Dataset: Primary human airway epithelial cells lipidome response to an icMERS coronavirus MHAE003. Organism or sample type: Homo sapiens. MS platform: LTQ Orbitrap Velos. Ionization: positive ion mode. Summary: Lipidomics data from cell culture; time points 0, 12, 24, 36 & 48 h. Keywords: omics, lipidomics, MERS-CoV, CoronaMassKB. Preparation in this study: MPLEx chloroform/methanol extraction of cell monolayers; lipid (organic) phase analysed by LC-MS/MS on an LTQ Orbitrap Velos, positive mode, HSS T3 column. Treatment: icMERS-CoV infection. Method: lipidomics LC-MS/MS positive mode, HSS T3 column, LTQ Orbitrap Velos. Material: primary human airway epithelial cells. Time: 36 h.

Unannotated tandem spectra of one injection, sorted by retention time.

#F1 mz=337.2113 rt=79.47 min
319.3661 100
277.2585 31
179.1400 14
320.3293 13
238.2655 12
295.0659 11
249.1948 9
267.3119 7
223.2231 6
259.3242 5
251.1900 5
253.2175 5
169.1579 4
280.2572 4

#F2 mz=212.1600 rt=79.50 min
153.1892 100
195.2376 81
152.0033 75
126.1632 70
156.0307 12
142.0767 9
141.0283 8
176.1924 6
182.1911 6
168.2025 6
189.1257 5
135.0828 5
86.0218 4
183.2234 2

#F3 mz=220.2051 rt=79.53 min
161.1567 100
203.2458 67
205.1228 55
135.0523 31
177.2092 25
174.9350 21
93.1060 20
142.9594 19
146.1617 19
203.8465 18
211.2385 15
148.1802 10
191.0947 10
135.9130 10

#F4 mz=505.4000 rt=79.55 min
487.4998 100
445.5327 52
447.4613 35
488.4242 31
459.5221 12
420.1732 12
497.2019 11
463.5559 11
469.3856 10
449.3185 10
475.9111 9
174.2043 8
446.4177 8
391.3474 7

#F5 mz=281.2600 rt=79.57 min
207.1447 100
206.2286 77
205.1169 48
140.1862 38
141.1824 31
239.2985 25
151.1567 23
179.2217 20
167.2038 19
225.1593 16
222.2402 15
149.1246 12
208.0810 12
183.0919 12

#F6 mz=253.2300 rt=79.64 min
235.2627 100
196.2192 70
180.2020 52
138.1547 37
236.2589 33
154.1834 23
139.1624 21
178.1991 19
153.1807 18
211.1390 17
140.1410 12
195.1808 12
197.0541 8
193.1335 5

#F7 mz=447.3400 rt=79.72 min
289.1270 100
141.1252 63
429.3920 32
431.2353 32
307.2679 26
99.1031 13
430.3639 10
387.2477 8
235.2194 6
362.2471 5
149.0379 4
389.2660 4
388.1749 3
343.0926 3

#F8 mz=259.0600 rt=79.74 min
162.1611 100
241.2734 69
229.2881 49
217.1796 34
200.2097 29
201.2184 26
242.1672 23
202.2136 18
240.2740 15
203.2253 14
189.2073 12
159.1883 11
167.1537 11
129.0892 10

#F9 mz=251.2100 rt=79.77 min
154.1730 100
233.2578 32
234.2740 20
191.1717 16
179.1803 16
124.1458 14
139.1810 14
153.1395 12
175.1965 5
209.2304 5
192.2218 4
223.2622 3
140.0900 2
151.1600 2

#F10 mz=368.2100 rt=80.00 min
351.4296 100
323.4009 56
310.0195 55
283.3553 36
314.3669 29
267.3143 28
325.3280 28
181.9167 24
311.8870 23
216.8427 20
284.1798 20
359.6831 18
301.3690 17
209.2322 17

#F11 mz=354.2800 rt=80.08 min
175.1595 100
175.9095 5

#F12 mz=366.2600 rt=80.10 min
306.3122 100
347.9169 48
308.3116 40
307.1275 30
305.2805 30
320.2964 27
338.3681 20
242.2181 17
222.7578 16
263.0071 15
336.0363 15
332.3831 14
322.3614 13
196.0998 13

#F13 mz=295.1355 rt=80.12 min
277.2869 100
196.2495 58
195.2342 28
235.2341 24
239.2167 10
223.2487 8
155.2023 8
259.3114 6
224.2587 6
221.2134 4
232.1385 3
207.1345 3
210.1959 3
251.2648 3

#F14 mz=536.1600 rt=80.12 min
299.0608 100
476.8687 75
415.0351 56
281.0503 55
149.0444 40
417.8557 39
167.0549 15
359.0272 14
344.9749 13
320.9185 12
451.8615 11
221.0835 10
223.0627 9
503.1049 9

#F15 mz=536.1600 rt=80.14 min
519.2221 100
503.2677 31
281.1234 17
476.0055 6
517.6527 5
477.0602 4
417.8871 2
520.2845 2

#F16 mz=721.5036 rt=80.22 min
703.8958 100
703.0925 61
184.1907 60
704.7919 45
663.6956 45
595.5933 43
661.7882 39
597.8282 36
686.3270 29
465.6685 28
664.4884 23
580.8784 22
636.2609 20
578.9377 20

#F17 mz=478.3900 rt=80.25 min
419.8513 100
360.8378 67
322.9137 34
263.9001 23
304.9027 18
418.8547 17
281.9123 11
102.1278 8
359.8425 8
167.9930 4
123.1162 3
95.0857 3
109.1005 3
179.0365 2

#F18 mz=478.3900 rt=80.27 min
460.4753 100
461.4353 58
393.4316 31
418.0662 29
459.5383 28
419.2883 25
420.3807 22
421.4331 14
361.1055 14
443.3803 12
415.2939 12
435.3999 11
441.7448 9
394.3352 9

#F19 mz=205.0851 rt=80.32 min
149.1157 100
163.1988 53
177.2202 12
145.1466 10
173.2040 6
187.1418 6
147.1374 4
108.0073 4
103.9337 4
146.1784 4
123.0840 3
184.2260 2
165.8951 2

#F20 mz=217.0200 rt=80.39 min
157.1015 100
199.1863 65
158.0429 45
173.2123 39
176.0993 19
111.1267 16
200.1752 14
129.0989 10
156.0956 6
115.1179 5
154.1516 4
112.1165 4
143.1415 4
152.1810 3

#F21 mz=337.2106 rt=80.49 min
277.2465 100
278.1685 26
255.2391 25
279.2150 20
301.3280 16
252.3005 10
293.3202 10
240.1232 8
321.1717 8
169.1497 8
239.2492 7
328.9524 7
251.2601 7
165.1721 6

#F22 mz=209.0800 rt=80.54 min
191.1751 100
149.0960 84
167.0631 48
152.1216 31
151.1880 7
167.9209 6
153.0995 6
166.1646 4
126.1663 3
85.0718 2

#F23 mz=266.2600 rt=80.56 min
249.2453 100
169.1954 86
112.9338 82
210.2544 67
224.1942 43
182.2361 32
170.1889 28
126.1550 28
249.9114 24
206.9735 23
225.2060 20
183.1317 19
129.1539 10
183.8178 10

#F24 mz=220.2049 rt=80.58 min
203.2512 100
107.9423 25
204.0240 17
192.1200 13
185.0218 9
179.1743 8
110.0146 8
164.9554 4
131.0777 4
173.0747 3

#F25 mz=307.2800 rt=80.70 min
138.1842 100
247.1745 35
248.2691 24
155.1971 21
195.2357 14
264.2317 12
263.2461 12
191.0977 11
236.1065 9
154.1048 8
167.1134 7
137.1590 6
277.2893 5
196.0355 5

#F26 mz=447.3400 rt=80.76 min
289.2386 100
141.1441 48
431.2971 32
429.5111 29
307.2629 26
430.4299 6
149.0699 5
389.3540 5
362.2979 4
287.9485 4
405.3989 3
363.0880 3
411.4485 3
303.3257 3

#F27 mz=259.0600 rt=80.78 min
162.1936 100
185.1305 71
217.1738 8
201.2422 6
157.0692 5
141.8391 5
187.2023 5
156.1476 5
163.1168 4
212.2566 4
185.9556 3
118.1403 3
90.1221 3
159.0474 3

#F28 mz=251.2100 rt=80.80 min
233.2570 100
194.2409 98
234.2623 75
124.1632 50
191.1599 44
193.1880 24
209.2160 19
175.2211 18
133.1700 12
169.2072 10
192.0916 7
178.2223 7
135.1440 7
149.1531 6

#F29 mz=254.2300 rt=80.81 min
194.0286 100
195.1996 87
212.1233 58
140.1292 52
153.2003 28
211.2010 28
238.1274 20
183.1651 14
150.1804 12
208.2654 10
246.2613 8
213.2625 7
184.0207 7
165.8933 6

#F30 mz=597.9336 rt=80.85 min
580.6658 100
581.6518 77
579.5979 75
539.5701 47
513.4857 47
538.2622 39
537.4494 33
540.5477 26
522.5772 23
512.8610 22
553.3874 21
480.6636 18
561.8527 16
367.3380 14

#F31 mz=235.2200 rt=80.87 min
178.1895 100
193.1310 47
217.2552 47
153.1952 28
175.1902 25
132.1719 22
218.2762 15
98.1179 12
179.0665 9
176.1755 7
177.1854 6
207.1790 6
152.1727 5
189.1690 4

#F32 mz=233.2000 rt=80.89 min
173.1418 100
215.2366 77
218.2631 32
191.1908 25
205.1229 21
174.1629 20
187.1045 12
159.1107 10
171.9524 10
148.8867 7
133.1187 6
195.8319 4
148.0991 4
126.1612 4

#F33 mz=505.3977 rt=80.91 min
487.5236 100
488.5017 37
497.2273 36
447.3554 22
420.0095 22
469.5112 16
421.0327 15
445.2861 15
463.5402 10
448.3639 10
446.2449 10
351.2431 9
362.8111 7
364.7809 7

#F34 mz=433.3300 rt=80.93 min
415.3891 100
321.0412 75
416.4475 68
323.0536 62
275.2539 45
289.2716 32
373.1102 18
349.1002 17
319.0670 17
397.2938 16
345.2317 16
375.4604 16
293.3020 14
374.4159 10

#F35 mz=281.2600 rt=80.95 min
263.3285 100
224.2643 40
207.2408 24
206.2486 18
239.2313 11
151.1331 6
235.2986 6
222.2689 5
265.2259 4
223.1888 4
127.1601 3
225.2500 3
196.9158 3
165.1410 3

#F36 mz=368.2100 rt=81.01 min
132.1775 100
350.3599 18
351.3896 6
308.3163 5
310.2895 4

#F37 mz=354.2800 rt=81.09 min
103.1168 100
175.1721 60
337.3399 36
118.1476 32
294.3481 3

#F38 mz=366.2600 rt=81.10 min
154.1196 100
320.2953 28
348.2225 27
123.1162 26
106.9169 25
348.3028 24
97.0132 22
285.7318 19
259.7313 19
127.9203 19
320.8410 18
165.0239 18

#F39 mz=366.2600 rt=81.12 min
349.4059 100
265.2243 39
321.3359 31
305.3743 27
325.3820 25
281.1254 24
245.2848 23
303.3629 19
196.0933 15
339.3356 13
146.1699 13
185.1680 12

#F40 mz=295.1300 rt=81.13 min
238.2982 100
277.3104 87
278.3378 51
196.2265 32
195.2302 15
235.2036 13
237.2437 11
253.2027 11
239.0956 8
259.2995 7
236.2237 6
179.0379 5
178.1476 5
197.2364 4

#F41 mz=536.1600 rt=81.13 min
476.8689 100
299.0608 97
281.0503 54
415.0352 53
417.8557 42
149.0444 35
359.0273 15
320.9182 15
167.0549 14
451.8610 13
344.9751 12
434.8582 10
223.0629 10
221.0836 9

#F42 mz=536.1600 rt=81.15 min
519.1967 100
503.2455 36
281.1351 21
476.0391 7
477.0704 6
517.6550 5
519.8764 5
418.0081 4
435.9413 3
478.1862 3

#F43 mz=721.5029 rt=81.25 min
703.8641 100
702.8619 45
661.6974 38
663.6825 25
704.8870 24
184.1071 20
595.5744 19
662.8318 13
636.5591 11
597.8251 11
660.8571 11
635.8016 11
685.9702 10
658.9515 9

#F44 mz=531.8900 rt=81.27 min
513.6119 100
514.6030 82
345.4235 64
515.5375 36
291.3575 18
474.5070 14
473.5323 13
447.2972 13
475.5734 12
489.6908 11
472.5207 10
523.1362 9
453.0289 8
488.4620 8

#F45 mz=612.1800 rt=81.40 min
357.0663 100
355.0689 67
356.0694 38
221.0835 18
149.0444 14
239.0940 13
417.0340 12
299.0605 12
301.0586 11
285.0085 9
287.0059 9
223.0805 9
420.9910 7
300.0611 7

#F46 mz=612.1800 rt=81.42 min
357.1945 100
355.1643 56
356.1790 42
594.5967 18
595.5259 16
593.7291 13
579.2114 7
373.2364 6
283.3127 5
527.2801 4
281.2336 4
221.2125 4
554.6030 4
552.4388 3

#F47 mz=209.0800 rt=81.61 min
191.1225 100
149.1647 84
166.9351 55
191.9743 13
167.8047 6
138.0670 5
163.0999 4
124.1514 4

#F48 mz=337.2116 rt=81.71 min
319.3834 100
277.2336 24
279.0124 17
238.2911 10
262.3050 6
309.2938 5
252.2984 4
328.9667 4
293.3268 4
253.2604 3
111.1501 3
296.1789 3
162.1956 3
110.0830 2

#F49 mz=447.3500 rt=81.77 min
289.1707 100
141.1786 65
431.2745 34
307.3251 31
429.4877 27
430.4053 11
389.3658 8
149.0509 7
235.2398 7
289.8096 6
362.7040 4
387.4201 4
412.5016 3
401.7825 3

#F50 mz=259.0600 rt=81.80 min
241.3040 100
242.2891 50
200.1508 43
230.1840 21
217.2774 19
129.1678 17
231.2681 15
163.0956 12
147.1157 9
179.1352 9
201.1693 9
239.2723 8
172.2018 8
169.9408 8

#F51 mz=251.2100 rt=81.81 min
154.1548 100
233.2395 37
194.2457 28
234.2233 20
124.1341 17
179.2243 16
191.1671 15
139.1835 13
180.1589 9
154.8161 9
193.1816 9
209.2123 7
98.1205 5
205.2498 4

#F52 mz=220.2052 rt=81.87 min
161.1091 100
176.7858 55
177.8240 30
135.1361 23
124.1191 19
74.8999 12
121.0938 10
186.2029 10
206.2091 9
159.1567 8
137.1587 8
197.2378 7
174.9946 7
164.9646 7

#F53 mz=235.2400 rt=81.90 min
138.1783 100
193.2269 61
217.2082 45
218.1116 20
153.0985 17
118.9179 15
176.0786 12
177.2000 10
179.1477 10
112.1204 10
161.1994 4
194.0059 4
165.1240 4
150.1233 4

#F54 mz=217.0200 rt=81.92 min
158.1386 100
176.1008 62
142.9794 35
198.2305 26
147.1748 19
200.2343 15
184.1301 11
174.2089 11
174.9986 10
176.8311 7
129.0914 7
69.9033 6
106.8525 6
202.2470 5

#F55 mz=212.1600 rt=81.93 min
155.1734 100
126.1555 49
113.1476 14
184.2299 3
142.1672 3

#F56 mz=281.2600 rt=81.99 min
207.1852 100
264.3052 83
206.2412 44
179.2320 12
237.2365 11
100.0116 9
225.2001 6
111.1164 5
101.0974 5
125.1298 5
138.1378 4
154.1998 4
198.2262 4
133.1079 4

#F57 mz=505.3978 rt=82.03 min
497.2386 100
447.5247 95
488.4843 63
463.4432 42
423.1805 39
421.1514 33
413.4917 30
283.3169 27
462.3441 27
428.4574 24
446.7935 24
420.1771 23
343.2047 23
417.4552 21

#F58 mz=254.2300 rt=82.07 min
236.2944 100
235.2835 44
237.2616 39
197.2542 38
138.1740 35
182.2267 18
152.1516 14
194.2232 13
179.2246 11
180.2209 11
212.2297 9
140.1139 9
153.1429 9
195.1890 7

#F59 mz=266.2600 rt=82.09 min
248.2958 100
154.2007 91
181.1140 47
113.0903 36
238.2975 12
138.0008 11
182.1371 9
224.2209 8
170.1717 8
135.1382 6
250.1617 5
239.2173 4
203.1984 4
162.1829 4

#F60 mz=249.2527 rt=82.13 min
132.1742 100
132.8648 11

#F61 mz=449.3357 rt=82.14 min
386.7119 100
315.2105 97
288.7249 93
97.1016 92
376.3667 91
179.0300 90
140.0171 89
368.0688 84
95.1034 83
162.8650 83
278.8561 80
167.1017 79
95.9984 78
296.3138 75

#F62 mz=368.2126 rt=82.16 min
132.1603 100
308.3477 6
132.8535 4
332.3020 3

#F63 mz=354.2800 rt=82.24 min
103.1214 100
175.1514 52
175.8084 5
335.3216 3

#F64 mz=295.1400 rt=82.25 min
277.3241 100
278.3093 69
196.2321 42
180.2246 31
237.2938 19
253.2277 10
179.2064 7
238.9863 7
241.2660 6
207.0428 6
279.7637 4
109.8558 3
133.1476 3
227.2805 2

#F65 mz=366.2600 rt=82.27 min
348.3878 100
349.2926 40
306.2831 29
154.0882 23
308.3307 22
281.2949 15
267.0970 13
324.4021 12
307.2669 12
310.3432 12
223.2385 11
239.1595 11
320.7921 10
309.2551 9

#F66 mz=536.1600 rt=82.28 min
299.0609 100
476.8688 78
281.0503 56
415.0351 54
149.0444 38
417.8558 35
359.0273 16
167.0550 16
320.9183 13
344.9751 13
221.0836 10
223.0629 10
451.8610 9
503.1059 9

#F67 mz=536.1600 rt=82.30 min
519.2473 100
503.2671 33
281.1800 21
517.7243 5
476.8735 3
475.8728 3

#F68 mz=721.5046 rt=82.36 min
703.7750 100
184.1014 84
702.9440 59
663.4608 54
595.5988 49
704.7955 48
597.6887 44
636.9912 37
661.7400 35
660.4868 30
580.9028 21
677.6064 20
636.0452 19
685.9585 14

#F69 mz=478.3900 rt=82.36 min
419.8517 100
322.9139 31
360.8382 27
304.9029 15
418.8549 14
102.1276 5
263.8996 4
437.8618 3
359.8441 2
167.9922 2
394.8398 2
281.9106 2

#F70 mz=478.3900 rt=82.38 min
460.4644 100
461.4925 50
418.2218 47
420.2838 34
419.2765 31
393.2713 22
459.5459 14
360.0834 11
443.4148 10
433.4049 10
421.7630 9
442.4902 8
421.1495 8
436.4190 8

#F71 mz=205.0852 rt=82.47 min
149.0780 100
163.0710 81
164.1312 24
161.1433 22
147.0578 9
122.1167 9
159.1732 8
170.1913 8
157.0621 5
200.0335 4
188.8456 4
79.9486 3

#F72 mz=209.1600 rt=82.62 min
191.1481 100
149.0957 90
152.1952 27
192.1780 17
149.8243 13
153.0313 8
137.1711 6
135.1553 3
133.8662 3

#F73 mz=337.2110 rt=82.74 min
319.3579 100
179.1317 16
291.3136 16
235.2718 8
295.3487 7
253.2203 7
278.2098 6
179.9625 5
220.2782 5
142.9499 5
252.1134 4
111.0548 4
125.1663 3
276.2216 3

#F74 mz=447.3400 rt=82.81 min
289.2299 100
141.1453 74
429.4669 37
431.2827 35
307.3280 29
85.1057 22
387.4406 14
430.4657 12
389.3005 8
362.0612 7
149.1267 6
363.1255 6
388.2398 5
290.1310 4

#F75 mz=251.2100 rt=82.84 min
124.1411 100
235.1369 17
177.1675 16
205.2593 12
124.9347 11
108.1052 9
167.1538 6
147.1826 5

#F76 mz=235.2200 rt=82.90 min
193.1572 100
165.1935 18
176.2244 13
193.8730 12
207.2642 12
137.1321 12
139.0624 9
150.1475 7
170.0464 5
84.0368 4
151.1684 4
208.1498 4
163.1546 4
122.1544 2

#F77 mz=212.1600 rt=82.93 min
194.2316 100
126.0125 48
195.1713 36
141.0764 20
166.8872 19
137.1205 16
108.0673 15
168.1787 6
136.1341 6
151.0826 5
196.0074 4
155.9670 3
51.0694 2

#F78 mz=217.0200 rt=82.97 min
157.1439 100
158.0525 64
199.1604 45
173.1826 41
156.1714 34
176.1243 27
155.0956 27
198.2195 25
159.1213 22
189.2307 19
175.2056 17
200.0631 16
115.1300 14
174.1780 14

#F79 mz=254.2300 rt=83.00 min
236.2846 100
196.2464 69
237.2378 40
197.2368 34
182.2172 24
139.1756 16
152.1554 15
212.1736 13
179.2085 13
140.1827 11
156.1604 9
180.1779 7
211.1562 5
197.9839 4

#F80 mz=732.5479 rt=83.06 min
184.1275 100
714.9667 47
715.7715 43
714.1381 25
672.9338 20
647.4587 19
672.1328 18
675.2246 11
547.7091 10
591.8091 9
688.7550 9
184.8572 8
587.6635 7
696.8296 7

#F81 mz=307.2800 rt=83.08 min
138.0113 100
251.2302 37
138.8728 29
235.9134 27
247.3046 25
177.0295 22
248.2744 19
208.2013 15
265.1098 14
221.2182 12
223.1942 10
184.1371 10
154.9997 8
122.1178 8

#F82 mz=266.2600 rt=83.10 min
209.2245 100
194.2508 86
167.2065 84
140.1669 18
210.0530 12
249.2707 12
207.1749 7
224.2417 5
155.0592 5
183.0685 3

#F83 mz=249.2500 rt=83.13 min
132.1473 100

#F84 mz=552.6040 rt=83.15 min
534.7883 100
535.7884 51
297.3548 9
496.4341 8

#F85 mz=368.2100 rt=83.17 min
283.2560 100
340.6691 99
294.1819 65
227.2554 64
308.3176 63
133.1715 47
335.1723 46
281.2553 38
130.8345 33
269.3338 32
197.1107 28
227.9352 27
166.0377 23
303.7814 22

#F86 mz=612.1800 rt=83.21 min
357.0663 100
355.0686 61
356.0690 40
221.0835 20
149.0441 15
239.0939 13
301.0573 13
299.0608 13
417.0339 11
285.0086 10
281.0504 8
287.0058 8
402.9795 7
491.0518 6

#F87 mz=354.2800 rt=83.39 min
175.1911 100
337.3804 57
175.7947 8
335.4004 4
338.0958 4
318.3381 2

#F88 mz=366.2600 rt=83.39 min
154.1196 100
109.1007 35
348.2174 25
281.1196 24
268.2998 24
327.9352 22
268.2598 20
295.9540 18
125.9439 18
341.7688 16

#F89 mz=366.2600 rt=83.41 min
308.3201 100
281.3428 43
294.3106 39
307.2808 38
305.8282 33
323.3517 26
309.2619 25
320.6563 19
282.2650 19
150.0505 17
240.1675 15
194.9177 14
303.1491 14
247.1495 13

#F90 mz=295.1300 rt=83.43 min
278.3483 100
253.3079 17
235.2489 14
239.1277 10
167.1920 9
251.2534 8
179.1686 7
207.2136 7
154.1985 5
139.0787 5
236.0628 5
241.2567 4
112.1071 3

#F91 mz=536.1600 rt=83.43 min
299.0608 100
476.8686 82
281.0503 54
415.0350 54
149.0444 37
417.8557 36
359.0274 16
320.9183 14
344.9751 13
167.0549 13
223.0627 9
451.8609 9
476.7571 9
503.1056 9
